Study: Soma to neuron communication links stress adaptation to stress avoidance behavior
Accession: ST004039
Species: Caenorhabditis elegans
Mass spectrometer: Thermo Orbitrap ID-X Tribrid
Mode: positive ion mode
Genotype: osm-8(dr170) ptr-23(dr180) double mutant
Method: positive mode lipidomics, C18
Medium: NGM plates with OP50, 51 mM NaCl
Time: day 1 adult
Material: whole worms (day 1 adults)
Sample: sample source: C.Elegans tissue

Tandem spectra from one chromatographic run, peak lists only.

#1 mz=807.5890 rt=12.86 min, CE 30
	102.056 : 99
	115.052 : 95
	166.830 : 113
	169.788 : 111
	184.073 : 999
	336.754 : 124
	591.537 : 345

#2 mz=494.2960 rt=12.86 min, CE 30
	55.399 : 745
	63.312 : 748
	79.131 : 850
	89.194 : 718
	140.277 : 783
	232.874 : 999

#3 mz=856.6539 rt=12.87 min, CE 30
	184.052 : 37
	184.073 : 999
	212.925 : 23
	521.211 : 27
	572.048 : 26
	798.602 : 57

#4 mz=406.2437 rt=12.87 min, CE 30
	60.881 : 691
	63.860 : 827
	70.134 : 751
	81.666 : 748
	88.112 : 999
	139.133 : 919
	365.917 : 735
	376.618 : 794

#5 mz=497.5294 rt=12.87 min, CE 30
	57.070 : 620
	59.061 : 999
	86.863 : 542
	463.192 : 546

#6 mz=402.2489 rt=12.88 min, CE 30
	59.060 : 551
	61.728 : 465
	85.399 : 481
	88.112 : 999
	110.861 : 408
	117.565 : 430
	129.617 : 456
	182.260 : 400
	281.359 : 464

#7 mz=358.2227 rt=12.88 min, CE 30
	62.970 : 407
	69.974 : 396
	74.921 : 415
	88.112 : 999

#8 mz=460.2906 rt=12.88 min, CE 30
	72.041 : 387
	74.096 : 401
	88.112 : 881
	119.085 : 876
	135.080 : 435
	159.065 : 999
	180.029 : 463
	273.004 : 420
	313.909 : 410
	335.395 : 418
	367.206 : 386
	383.321 : 691

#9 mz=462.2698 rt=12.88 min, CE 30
	57.070 : 795
	69.070 : 738
	71.085 : 999
	83.085 : 950
	88.112 : 849
	97.101 : 969
	102.128 : 647
	111.117 : 808
	120.018 : 399

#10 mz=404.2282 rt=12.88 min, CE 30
	62.874 : 465
	69.143 : 389
	88.112 : 999
	88.876 : 429
	136.727 : 387
	177.309 : 400

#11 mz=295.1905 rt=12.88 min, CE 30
	153.861 : 999
	276.090 : 830

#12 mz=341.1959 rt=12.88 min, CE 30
	56.415 : 963
	70.641 : 999
	281.872 : 990

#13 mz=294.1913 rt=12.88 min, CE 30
	54.881 : 716
	70.857 : 750
	78.894 : 999
	115.484 : 787
	116.287 : 708
	126.277 : 804
	214.783 : 687
	247.986 : 672

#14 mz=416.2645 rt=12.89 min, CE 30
	64.406 : 365
	88.112 : 999
	152.079 : 363

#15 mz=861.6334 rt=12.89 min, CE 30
	95.996 : 150
	102.055 : 360
	617.549 : 999
	635.250 : 164

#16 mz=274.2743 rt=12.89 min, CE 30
	50.960 : 161
	74.097 : 131
	80.113 : 167
	169.123 : 189
	193.122 : 276
	239.128 : 290
	274.274 : 999

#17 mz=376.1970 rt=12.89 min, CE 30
	53.869 : 379
	66.656 : 446
	74.731 : 341
	88.112 : 999
	114.015 : 407
	131.208 : 393

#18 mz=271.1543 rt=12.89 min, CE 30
	66.163 : 976
	109.133 : 835
	165.761 : 847
	193.630 : 999

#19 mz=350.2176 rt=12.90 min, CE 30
	97.064 : 999
	111.080 : 969
	130.912 : 939
	216.211 : 795
	303.371 : 823

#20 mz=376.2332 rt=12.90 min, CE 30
	59.060 : 460
	75.889 : 417
	80.114 : 433
	88.112 : 999
	97.065 : 518
	123.080 : 612
	282.126 : 532
	368.369 : 487

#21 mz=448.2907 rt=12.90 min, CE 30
	50.384 : 307
	55.678 : 226
	58.563 : 208
	65.622 : 199
	74.416 : 216
	81.990 : 214
	88.112 : 999
	91.662 : 239
	141.152 : 229
	160.635 : 257

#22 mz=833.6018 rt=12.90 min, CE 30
	102.055 : 200
	146.981 : 810
	166.982 : 84
	184.075 : 127
	196.885 : 85
	372.354 : 88
	617.549 : 251
	628.536 : 222
	649.516 : 231
	650.519 : 999
	704.498 : 85
	746.467 : 90
	774.518 : 329
	833.599 : 168

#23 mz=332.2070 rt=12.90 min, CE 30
	64.926 : 398
	88.112 : 999
	113.059 : 370
	219.203 : 359
	324.114 : 396

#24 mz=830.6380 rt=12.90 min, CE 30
	97.418 : 81
	103.634 : 84
	149.374 : 100
	184.073 : 999

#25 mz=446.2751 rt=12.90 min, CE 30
	50.940 : 245
	59.060 : 238
	88.112 : 999
	339.718 : 221

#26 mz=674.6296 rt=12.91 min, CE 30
	76.357 : 768
	127.984 : 811
	168.761 : 779
	252.432 : 836
	328.825 : 870
	340.938 : 999

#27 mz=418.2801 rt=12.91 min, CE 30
	55.038 : 357
	59.060 : 447
	88.112 : 999
	280.092 : 395
	297.160 : 346
	316.967 : 394

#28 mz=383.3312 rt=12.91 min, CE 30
	50.696 : 182
	91.738 : 171
	176.828 : 186
	296.504 : 174
	364.254 : 185
	383.331 : 999

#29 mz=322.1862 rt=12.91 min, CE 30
	56.807 : 848
	59.570 : 812
	66.385 : 925
	90.511 : 797
	111.566 : 857
	138.299 : 999

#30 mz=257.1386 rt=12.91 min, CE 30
	66.055 : 904
	87.101 : 843
	147.016 : 999
	168.212 : 843
	212.087 : 930

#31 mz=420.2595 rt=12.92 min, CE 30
	142.493 : 999
	356.831 : 993

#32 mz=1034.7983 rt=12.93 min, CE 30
	114.979 : 61
	123.117 : 123
	178.060 : 51
	184.170 : 71
	202.108 : 117
	302.199 : 93
	311.295 : 51
	368.352 : 631
	385.269 : 160
	467.352 : 85
	651.532 : 186
	758.513 : 62
	1032.248 : 58
	1034.794 : 999

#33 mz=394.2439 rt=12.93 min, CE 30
	71.277 : 698
	88.112 : 999
	107.505 : 735
	125.916 : 688
	145.800 : 792
	153.791 : 674
	217.338 : 667
	264.557 : 714
	292.015 : 812
	310.542 : 710

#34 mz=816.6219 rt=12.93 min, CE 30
	95.085 : 275
	146.982 : 355
	184.073 : 394
	193.238 : 308
	195.822 : 273
	345.789 : 278
	548.307 : 393
	589.522 : 999
	617.549 : 586

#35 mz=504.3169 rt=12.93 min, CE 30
	56.923 : 324
	59.060 : 355
	88.112 : 999
	102.128 : 457
	192.858 : 404

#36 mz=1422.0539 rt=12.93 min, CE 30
	551.505 : 982
	552.505 : 290
	589.521 : 999
	590.525 : 596

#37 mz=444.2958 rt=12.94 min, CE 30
	59.061 : 568
	88.112 : 999
	102.127 : 634
	331.274 : 405

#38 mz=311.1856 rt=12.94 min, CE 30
	54.142 : 859
	77.285 : 837
	81.744 : 803
	86.544 : 818
	150.636 : 762
	186.973 : 999
	206.551 : 979
	227.920 : 761
	236.286 : 842

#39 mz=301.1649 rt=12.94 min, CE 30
	63.696 : 920
	138.569 : 889
	173.693 : 872
	182.579 : 987
	190.066 : 931
	190.274 : 999

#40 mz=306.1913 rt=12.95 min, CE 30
	57.733 : 917
	70.820 : 894
	72.248 : 999
	85.318 : 920
	238.609 : 864

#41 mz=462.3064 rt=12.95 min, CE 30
	57.070 : 526
	59.060 : 902
	71.085 : 660
	83.086 : 723
	85.057 : 504
	97.101 : 999
	100.986 : 463
	111.117 : 835
	151.847 : 553
	414.498 : 459

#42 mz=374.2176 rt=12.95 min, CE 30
	74.096 : 719
	80.032 : 536
	88.112 : 999
	287.762 : 513

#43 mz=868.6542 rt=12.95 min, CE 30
	184.073 : 999
	191.863 : 151
	218.247 : 158
	254.991 : 156
	311.352 : 154

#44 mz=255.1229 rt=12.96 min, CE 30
	60.378 : 786
	66.244 : 719
	67.755 : 749
	111.045 : 999
	148.405 : 732

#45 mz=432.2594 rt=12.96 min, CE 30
	88.112 : 999
	159.065 : 290
	267.259 : 256
	352.747 : 263

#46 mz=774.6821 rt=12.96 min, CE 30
	85.101 : 25
	86.097 : 34
	97.101 : 31
	98.105 : 23
	113.059 : 40
	131.071 : 42
	184.073 : 999
	185.076 : 284
	186.077 : 127
	263.219 : 23
	626.026 : 23

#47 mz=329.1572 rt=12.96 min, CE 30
	56.563 : 885
	63.897 : 942
	65.738 : 844
	83.217 : 919
	85.191 : 999
	184.529 : 877

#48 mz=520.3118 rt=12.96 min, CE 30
	59.060 : 482
	88.112 : 999
	95.972 : 356
	97.065 : 498
	173.849 : 338
	250.254 : 462

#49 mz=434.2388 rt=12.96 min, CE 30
	59.060 : 893
	88.112 : 999
	97.065 : 782
	106.971 : 765
	218.098 : 780
	238.804 : 801

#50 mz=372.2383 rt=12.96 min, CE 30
	69.060 : 272
	74.096 : 325
	76.028 : 325
	88.112 : 999
	272.294 : 319
	322.382 : 292

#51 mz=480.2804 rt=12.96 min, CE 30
	88.112 : 999
	136.049 : 637
	280.975 : 721
	332.120 : 824
